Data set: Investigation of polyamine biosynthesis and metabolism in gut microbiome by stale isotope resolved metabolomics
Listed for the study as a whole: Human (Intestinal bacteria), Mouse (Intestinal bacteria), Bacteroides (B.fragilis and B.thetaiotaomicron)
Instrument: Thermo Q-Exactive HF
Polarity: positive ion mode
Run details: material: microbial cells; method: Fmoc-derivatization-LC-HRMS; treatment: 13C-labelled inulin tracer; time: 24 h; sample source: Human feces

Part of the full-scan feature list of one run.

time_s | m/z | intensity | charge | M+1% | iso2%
739 | 637.2533 | 5.4e5 | - | - | -
740 | 130.1990 | 1.2e6 | - | - | -
741 | 107.0494 | 1.7e6 | - | - | -
741 | 114.0915 | 1.3e6 | - | - | -
742 | 102.1280 | 3.0e6 | - | - | -
743 | 131.1560 | 1.7e6 | - | - | -
743 | 223.0633 | 6.5e5 | - | - | -
743 | 297.0820 | 6.0e5 | - | - | -
743 | 88.1125 | 2.9e6 | - | - | -
744 | 102.1280 | 3.0e6 | - | - | -
744 | 130.1208 | 9.1e5 | - | - | -
746 | 131.1560 | 1.7e6 | - | - | -
746 | 114.0915 | 1.3e6 | - | - | -
751 | 352.3205 | 1.3e6 | - | - | -
751 | 337.2004 | 6.3e5 | - | - | -
752 | 88.1125 | 2.8e6 | - | - | -
752 | 114.0915 | 1.2e6 | - | - | -
753 | 130.1995 | 1.3e6 | - | - | -
754 | 107.0494 | 1.5e6 | - | - | -
757 | 80.0500 | 1.4e6 | - | - | -
758 | 102.1280 | 3.1e6 | - | - | -
758 | 88.1125 | 3.1e6 | - | - | -
758 | 466.5344 | 8.0e5 | 1 | 41 | -
758 | 570.4574 | 5.0e5 | 1 | 33 | -
761 | 131.1560 | 1.7e6 | - | - | -
762 | 102.1280 | 2.8e6 | - | - | -
762 | 436.1903 | 2.8e6 | 1 | 35 | 5
763 | 130.1977 | 8.0e5 | - | - | -
764 | 80.0500 | 1.3e6 | - | - | -
764 | 526.4311 | 6.9e5 | - | - | -
765 | 102.1280 | 3.1e6 | - | - | -
765 | 130.1988 | 1.2e6 | - | - | -
766 | 102.1280 | 3.1e6 | - | - | -
767 | 131.1560 | 1.5e6 | - | - | -
768 | 88.1125 | 2.9e6 | - | - | -
768 | 482.4046 | 8.7e5 | 1 | 26 | -
768 | 530.3106 | 5.3e5 | 1 | 34 | -
771 | 130.1663 | 2.0e6 | 1 | 9 | -
771 | 130.1989 | 1.3e6 | - | - | -
772 | 438.3784 | 1.1e6 | 1 | 26 | -
772 | 394.3521 | 6.9e5 | 1 | 29 | -
773 | 80.0500 | 1.3e6 | - | - | -
776 | 131.1560 | 1.6e6 | - | - | -
776 | 88.1125 | 2.9e6 | - | - | -
776 | 369.2992 | 6.4e5 | 1 | 25 | -
777 | 102.1280 | 3.0e6 | - | - | -
779 | 131.1566 | 1.4e6 | - | - | -
780 | 88.1125 | 2.9e6 | - | - | -
780 | 256.2630 | 8.3e5 | 1 | 21 | -
780 | 131.1560 | 1.6e6 | - | - | -
782 | 130.1988 | 1.2e6 | - | - | -
782 | 102.1280 | 3.0e6 | - | - | -
782 | 80.0500 | 1.2e6 | - | - | -
784 | 114.0915 | 1.1e6 | - | - | -
784 | 597.4482 | 5.8e5 | - | - | -
787 | 107.0494 | 1.1e6 | 1 | 11 | -
788 | 88.1125 | 3.1e6 | - | - | -
788 | 131.1560 | 1.7e6 | - | - | -
791 | 130.1986 | 1.2e6 | - | - | -
793 | 114.0915 | 1.3e6 | - | - | -
793 | 130.1200 | 1.2e6 | - | - | -
796 | 131.1561 | 1.8e6 | - | - | -
796 | 337.2004 | 7.7e5 | - | - | -
797 | 130.1181 | 9.9e5 | 1 | 10 | -
798 | 130.1198 | 1.2e6 | - | - | -
799 | 101.0713 | 7.2e5 | - | - | -
799 | 88.1125 | 2.9e6 | - | - | -
800 | 80.0500 | 1.4e6 | - | - | -
800 | 131.1658 | 6.1e5 | - | - | -
801 | 88.1125 | 3.0e6 | - | - | -
801 | 131.1560 | 1.6e6 | - | - | -
801 | 114.0915 | 1.2e6 | - | - | -
802 | 130.1185 | 1.2e6 | - | - | -
803 | 107.0494 | 1.0e6 | - | - | -
803 | 130.1986 | 1.2e6 | - | - | -
803 | 130.1206 | 5.7e5 | - | - | -
805 | 131.1560 | 1.7e6 | - | - | -
808 | 88.1125 | 3.1e6 | - | - | -
809 | 494.5653 | 1.5e6 | 1 | 38 | 8
809 | 411.3615 | 1.2e6 | 1 | 37 | -
809 | 279.2315 | 7.4e5 | - | - | -
810 | 239.2365 | 2.4e6 | 1 | 17 | -
810 | 131.1561 | 1.7e6 | - | - | -
810 | 575.4664 | 1.1e6 | 1 | 38 | -
810 | 557.4557 | 7.4e5 | 1 | 45 | -
810 | 257.2470 | 6.6e5 | - | - | -
811 | 130.1191 | 1.1e6 | - | - | -
819 | 131.1560 | 1.6e6 | - | - | -
819 | 336.3256 | 5.8e5 | 1 | 25 | -
822 | 88.1125 | 3.1e6 | - | - | -
822 | 130.1207 | 7.3e5 | - | - | -
822 | 130.1984 | 1.3e6 | - | - | -
823 | 130.1183 | 1.1e6 | - | - | -
824 | 812.3679 | 5.5e5 | - | - | -
825 | 131.1560 | 1.7e6 | - | - | -
826 | 391.2836 | 1.3e6 | - | - | -
826 | 102.1280 | 3.1e6 | - | - | -
826 | 130.1998 | 1.1e6 | - | - | -
828 | 130.1982 | 1.2e6 | 1 | 9 | -
832 | 88.1125 | 3.0e6 | - | - | -
833 | 101.0712 | 6.9e5 | - | - | -
834 | 107.0494 | 1.2e6 | - | - | -
836 | 114.0915 | 1.1e6 | - | - | -
836 | 371.1006 | 6.1e5 | - | - | -
838 | 80.0500 | 1.4e6 | - | - | -
838 | 131.1560 | 1.7e6 | - | - | -
838 | 124.0870 | 1.5e6 | - | - | -
838 | 427.3565 | 1.2e6 | - | - | -
841 | 209.1533 | 2.1e6 | - | - | -
841 | 408.3078 | 2.0e6 | 1 | 27 | 3
841 | 208.1693 | 1.8e6 | - | - | -
841 | 173.1323 | 1.3e6 | 1 | 18 | -
841 | 191.1428 | 1.3e6 | - | - | -
841 | 473.3173 | 6.5e5 | 1 | 29 | -
841 | 228.1954 | 3.2e6 | 1 | 14 | -
841 | 88.1126 | 3.0e6 | - | - | -
841 | 244.1903 | 1.4e6 | 1 | 15 | -
841 | 312.3256 | 5.0e5 | 1 | 30 | -
843 | 131.1563 | 1.5e6 | - | - | -
843 | 130.1199 | 1.0e6 | - | - | -
843 | 198.1850 | 1.1e6 | - | - | -
843 | 163.1478 | 6.2e5 | - | - | -
843 | 130.1987 | 1.1e6 | - | - | -
844 | 131.1560 | 1.6e6 | - | - | -
845 | 130.1187 | 1.2e6 | - | - | -
846 | 130.1991 | 1.2e6 | 1 | 10 | -
847 | 130.1179 | 7.8e5 | - | - | -
848 | 88.1125 | 3.0e6 | - | - | -
848 | 130.1193 | 1.3e6 | - | - | -
852 | 107.0494 | 1.1e6 | - | - | -
853 | 131.1560 | 1.7e6 | - | - | -
853 | 321.3145 | 1.3e6 | - | - | -
853 | 328.3205 | 7.5e5 | - | - | -
853 | 338.3242 | 7.0e5 | - | - | -
853 | 338.3199 | 6.4e5 | - | - | -
853 | 101.0600 | 5.6e5 | - | - | -
855 | 347.3149 | 9.1e5 | 1 | 23 | -
855 | 364.3414 | 9.0e5 | 1 | 20 | -
855 | 360.3230 | 1.1e6 | - | - | -
859 | 303.2889 | 1.7e6 | 1 | 18 | -
862 | 131.1560 | 1.6e6 | - | - | -
862 | 209.1533 | 8.3e5 | - | - | -
862 | 360.3229 | 6.8e5 | - | - | -
862 | 250.1773 | 5.3e5 | - | - | -
862 | 408.3078 | 1.2e6 | - | - | -
862 | 208.1693 | 7.6e5 | - | - | -
863 | 173.1323 | 5.7e5 | - | - | -
863 | 131.1560 | 1.7e6 | - | - | -
864 | 198.1850 | 6.4e5 | 1 | 11 | -
864 | 244.1903 | 2.5e6 | 1 | 16 | -
864 | 227.1831 | 5.1e5 | - | - | -
866 | 101.0712 | 8.2e5 | - | - | -
869 | 131.1560 | 1.6e6 | - | - | -
869 | 130.1681 | 5.8e5 | - | - | -
871 | 131.1566 | 1.5e6 | - | - | -
876 | 131.1561 | 1.7e6 | - | - | -
877 | 131.1645 | 1.1e6 | - | - | -
878 | 130.1182 | 9.9e5 | - | - | -
880 | 384.3466 | 1.2e6 | - | - | -
881 | 131.1560 | 1.6e6 | - | - | -
883 | 406.3285 | 8.3e5 | 1 | 29 | -
885 | 131.1561 | 1.6e6 | - | - | -
886 | 575.4663 | 7.8e5 | - | - | -
886 | 131.1560 | 1.6e6 | - | - | -
886 | 130.1189 | 1.4e6 | - | - | -
886 | 341.2680 | 1.1e6 | - | - | -
888 | 131.1563 | 1.7e6 | - | - | -
892 | 597.4481 | 6.1e5 | 1 | 41 | -
892 | 370.1278 | 5.8e5 | - | - | -
892 | 88.1125 | 3.0e6 | - | - | -
892 | 131.1560 | 1.8e6 | - | - | -
892 | 128.1434 | 8.4e5 | 1 | 15 | 46
892 | 101.0712 | 7.7e5 | - | - | -
892 | 179.0853 | 7.0e5 | 1 | 18 | -
896 | 80.0500 | 1.3e6 | - | - | -
897 | 114.0915 | 1.1e6 | - | - | -
898 | 88.1125 | 3.1e6 | - | - | -
901 | 130.1981 | 1.2e6 | - | - | -
902 | 130.1195 | 1.3e6 | 1 | 10 | -
903 | 88.1125 | 3.1e6 | - | - | -
903 | 131.1566 | 1.3e6 | - | - | -
905 | 88.1125 | 3.1e6 | - | - | -
905 | 131.1561 | 1.7e6 | - | - | -
905 | 80.0500 | 1.4e6 | - | - | -
906 | 88.1125 | 3.0e6 | - | - | -
906 | 130.1989 | 1.2e6 | - | - | -
906 | 130.1685 | 7.0e5 | - | - | -
912 | 131.1561 | 1.6e6 | - | - | -
912 | 80.0500 | 1.4e6 | - | - | -
914 | 114.0915 | 1.1e6 | - | - | -
914 | 131.1561 | 1.8e6 | - | - | -
914 | 389.3619 | 7.3e5 | - | - | -
915 | 284.2944 | 8.0e5 | 1 | 15 | -
918 | 131.1561 | 1.7e6 | - | - | -
918 | 114.0915 | 1.0e6 | - | - | -
920 | 130.1997 | 1.2e6 | 1 | 9 | -
921 | 130.1975 | 7.5e5 | - | - | -
921 | 130.1195 | 1.3e6 | - | - | -
923 | 102.1281 | 3.1e6 | 1 | 10 | -
925 | 131.1565 | 1.4e6 | - | - | -
926 | 131.1560 | 1.7e6 | - | - | -
927 | 132.1654 | 1.9e6 | - | - | -
927 | 522.5968 | 7.9e5 | 1 | 35 | -
928 | 131.1560 | 2.0e6 | - | - | -
928 | 114.0915 | 1.0e6 | - | - | -
928 | 88.1125 | 3.1e6 | - | - | -
931 | 310.3099 | 2.5e6 | - | - | -
931 | 130.1190 | 1.4e6 | - | - | -
931 | 88.1125 | 3.0e6 | - | - | -
932 | 311.3133 | 5.9e5 | - | - | -
933 | 80.0500 | 1.4e6 | - | - | -
934 | 130.1990 | 1.3e6 | 1 | 9 | -
934 | 131.1561 | 1.6e6 | - | - | -
935 | 101.0713 | 8.4e5 | - | - | -
936 | 124.0870 | 2.3e6 | 1 | 7 | -
936 | 131.1560 | 1.9e6 | - | - | -
936 | 100.0760 | 7.2e5 | - | - | -
940 | 130.1195 | 1.3e6 | - | - | -
942 | 131.1560 | 1.8e6 | - | - | -
942 | 80.0500 | 1.4e6 | 1 | 11 | -
943 | 88.1125 | 3.1e6 | - | - | -
944 | 131.1561 | 1.7e6 | - | - | -
947 | 80.0500 | 1.4e6 | - | - | -
949 | 131.1561 | 1.7e6 | - | - | -
950 | 284.2944 | 8.5e5 | - | - | -
950 | 114.0915 | 1.1e6 | - | - | -
951 | 80.0501 | 1.3e6 | - | - | -
951 | 88.1125 | 3.2e6 | - | - | -
952 | 114.0916 | 1.1e6 | - | - | -
953 | 131.1566 | 1.5e6 | - | - | -
953 | 361.3307 | 7.3e5 | - | - | -
955 | 88.1126 | 2.8e6 | - | - | -
959 | 130.1191 | 1.3e6 | - | - | -
961 | 88.1126 | 3.0e6 | - | - | -
961 | 131.1560 | 1.8e6 | - | - | -
962 | 381.2968 | 2.9e6 | 1 | 23 | -
962 | 342.3078 | 1.3e6 | - | - | -
962 | 279.2314 | 5.9e5 | - | - | -
963 | 88.1125 | 3.1e6 | - | - | -
963 | 336.3255 | 2.7e6 | 1 | 23 | -
963 | 267.2678 | 8.4e5 | - | - | -
966 | 130.1999 | 1.1e6 | - | - | -
966 | 131.1561 | 1.7e6 | - | - | -
967 | 360.3183 | 2.0e6 | - | - | -
967 | 80.0501 | 1.3e6 | - | - | -
970 | 131.1561 | 1.6e6 | - | - | -
971 | 107.0494 | 1.5e6 | - | - | -
972 | 80.0500 | 1.4e6 | - | - | -
972 | 131.1561 | 1.6e6 | - | - | -
973 | 107.0494 | 1.6e6 | 1 | 8 | -
974 | 130.1187 | 1.3e6 | 1 | 10 | -
975 | 130.1202 | 1.4e6 | 1 | 9 | -
976 | 130.1989 | 1.4e6 | - | - | -
977 | 80.0500 | 1.6e6 | - | - | -
977 | 130.1188 | 1.3e6 | - | - | -
977 | 99.5125 | 9.0e5 | - | - | -
978 | 114.0915 | 1.3e6 | - | - | -
978 | 99.0808 | 1.5e6 | - | - | -
979 | 107.0494 | 2.7e6 | - | - | -
979 | 130.1995 | 1.2e6 | - | - | -
980 | 131.1561 | 1.8e6 | - | - | -
980 | 99.5126 | 2.3e6 | - | - | -
982 | 130.1986 | 1.3e6 | 1 | 11 | -
982 | 99.0808 | 2.2e6 | - | - | -
982 | 111.0204 | 1.4e6 | - | - | -
983 | 81.0704 | 6.5e5 | - | - | -
983 | 101.0600 | 1.6e6 | - | - | -
983 | 114.0915 | 1.6e6 | - | - | -
983 | 108.5177 | 1.6e6 | - | - | -
983 | 89.0602 | 1.1e6 | - | - | -
983 | 100.0760 | 5.5e5 | - | - | -
985 | 99.0808 | 2.7e6 | - | - | -
986 | 108.5177 | 2.5e6 | - | - | -
986 | 131.1567 | 1.5e6 | - | - | -
986 | 111.0204 | 3.0e6 | - | - | -
987 | 112.0181 | 1.5e6 | - | - | -
987 | 116.9720 | 1.1e6 | - | - | -
987 | 98.9617 | 9.4e5 | - | - | -
987 | 118.0652 | 5.1e5 | - | - | -
987 | 101.0600 | 2.5e6 | - | - | -
988 | 116.9720 | 1.7e6 | - | - | -
988 | 131.1561 | 1.6e6 | - | - | -
988 | 114.0915 | 2.0e6 | - | - | -
988 | 81.0704 | 1.1e6 | - | - | -
988 | 156.9905 | 7.7e5 | - | - | -
988 | 90.5072 | 6.7e5 | - | - | -
989 | 141.9833 | 1.7e6 | - | - | -
989 | 118.0863 | 9.6e5 | - | - | -
989 | 247.1662 | 9.2e5 | 1 | 21 | -
989 | 98.5124 | 5.5e5 | - | - | -
990 | 90.5072 | 6.1e5 | - | - | -
990 | 89.0024 | 8.3e5 | - | - | -
990 | 140.9752 | 7.1e5 | - | - | -
990 | 109.5155 | 2.5e6 | - | - | -
990 | 111.5201 | 1.3e6 | - | - | -
990 | 98.0139 | 9.9e5 | - | - | -
990 | 101.0119 | 6.3e5 | - | - | -
990 | 78.9993 | 5.3e5 | - | - | -
991 | 98.9617 | 1.8e6 | - | - | -
991 | 131.1560 | 1.6e6 | - | - | -
991 | 165.9908 | 1.8e6 | - | - | -
991 | 80.0501 | 1.8e6 | - | - | -
991 | 112.0187 | 1.4e6 | - | - | -
991 | 184.0014 | 8.6e5 | - | - | -
991 | 111.5193 | 2.1e6 | - | - | -
991 | 143.9588 | 1.4e6 | - | - | -
991 | 101.5090 | 1.2e6 | - | - | -
991 | 167.9863 | 6.9e5 | - | - | -
991 | 111.5221 | 6.3e5 | - | - | -
991 | 109.0195 | 6.2e5 | - | - | -
991 | 113.0169 | 5.2e5 | - | - | -
991 | 120.0255 | 5.1e5 | - | - | -
991 | 94.0455 | 5.0e5 | - | - | -
992 | 112.0181 | 3.1e6 | - | - | -
992 | 116.9720 | 2.4e6 | - | - | -
992 | 184.9854 | 1.3e6 | - | - | -
992 | 100.9571 | 7.1e5 | - | - | -
992 | 90.5072 | 7.1e5 | - | - | -
992 | 134.9721 | 6.1e5 | - | - | -
992 | 110.5142 | 5.2e5 | - | - | -
992 | 88.5036 | 1.0e6 | - | - | -
992 | 114.9565 | 6.3e5 | - | - | -
992 | 135.9697 | 5.5e5 | - | - | -
992 | 98.0077 | 5.2e5 | - | - | -
992 | 89.0602 | 2.1e6 | 1 | 7 | -
992 | 133.9746 | 1.3e6 | - | - | -
992 | 118.9674 | 1.0e6 | - | - | -
992 | 186.9807 | 5.9e5 | - | - | -
993 | 98.9617 | 2.1e6 | - | - | -
993 | 88.0047 | 1.6e6 | - | - | -
993 | 97.0099 | 9.7e5 | - | - | -
993 | 114.0915 | 2.4e6 | - | - | -
993 | 138.9798 | 1.9e6 | 1 | 7 | -
993 | 119.9571 | 7.4e5 | - | - | -
993 | 161.9695 | 6.2e5 | - | - | -
993 | 270.9830 | 5.2e5 | - | - | -
993 | 88.1125 | 3.1e6 | - | - | -
993 | 118.9674 | 1.1e6 | - | - | -
993 | 157.9883 | 8.6e5 | - | - | -
993 | 87.0446 | 5.2e5 | - | - | -
993 | 145.9544 | 5.2e5 | - | - | -
993 | 140.9954 | 5.2e5 | - | - | -
994 | 252.9725 | 2.0e6 | 1 | 7 | 42
994 | 90.5263 | 7.6e5 | - | - | -
994 | 253.9703 | 6.7e5 | - | - | -
994 | 116.9722 | 2.2e6 | - | - | -
994 | 79.0548 | 1.2e6 | - | - | -
994 | 144.9566 | 8.6e5 | - | - | -
994 | 229.9567 | 5.5e5 | - | - | -
995 | 136.0214 | 1.5e6 | 1 | 9 | -
995 | 98.0139 | 1.5e6 | - | - | -
995 | 81.0704 | 1.7e6 | - | - | -
996 | 91.0394 | 1.3e6 | - | - | -
996 | 90.5072 | 5.9e5 | - | - | -
996 | 130.1201 | 9.5e5 | - | - | -
997 | 89.0602 | 2.2e6 | - | - | -
997 | 98.5124 | 1.1e6 | - | - | -
997 | 82.5376 | 1.1e6 | - | - | -
998 | 98.0140 | 2.1e6 | - | - | -
998 | 121.1013 | 5.3e5 | - | - | -
998 | 88.1126 | 2.8e6 | - | - | -
998 | 112.9670 | 1.3e6 | - | - | -
998 | 101.0964 | 1.3e6 | - | - | -
999 | 136.0214 | 1.9e6 | - | - | -
999 | 89.0602 | 2.4e6 | - | - | -
999 | 84.9602 | 6.4e5 | - | - | -
999 | 79.0184 | 7.2e5 | - | - | -
1000 | 90.5263 | 1.4e6 | - | - | -
1000 | 99.5315 | 1.3e6 | - | - | -
1000 | 125.9862 | 9.4e5 | - | - | -
1000 | 85.0653 | 8.2e5 | - | - | -
1000 | 88.0236 | 5.2e5 | - | - | -
1001 | 193.9734 | 5.0e5 | - | - | -
1001 | 130.1541 | 3.2e6 | - | - | -
1001 | 79.0548 | 1.5e6 | - | - | -
1001 | 101.0964 | 1.4e6 | - | - | -
1002 | 130.1204 | 7.8e5 | - | - | -
1002 | 116.0528 | 1.7e6 | - | - | -
1003 | 136.0214 | 1.8e6 | - | - | -
1003 | 130.1990 | 1.1e6 | 1 | 6 | -
1003 | 211.9839 | 9.9e5 | - | - | -
1003 | 118.0652 | 8.7e5 | - | - | -
1003 | 88.1125 | 2.8e6 | - | - | -
1003 | 102.0133 | 5.7e5 | - | - | -
1003 | 88.0761 | 5.7e5 | - | - | -
1003 | 131.1561 | 1.4e6 | - | - | -
1003 | 87.0445 | 6.1e5 | - | - | -
1004 | 205.0857 | 1.8e6 | - | - | -
1004 | 89.0602 | 2.4e6 | - | - | -
1004 | 104.0497 | 2.1e6 | 1 | 8 | -
1004 | 81.0704 | 1.9e6 | - | - | -
1004 | 101.0964 | 1.4e6 | - | - | -
1005 | 130.1184 | 8.6e5 | - | - | -
1005 | 234.9998 | 6.3e5 | - | - | -
1005 | 130.1546 | 2.8e6 | - | - | -
1005 | 140.9510 | 1.3e6 | - | - | -
1005 | 102.0133 | 7.4e5 | - | - | -
1005 | 183.0803 | 5.1e5 | - | - | -
1006 | 99.5126 | 3.0e6 | - | - | -
1006 | 153.1272 | 2.8e6 | - | - | -
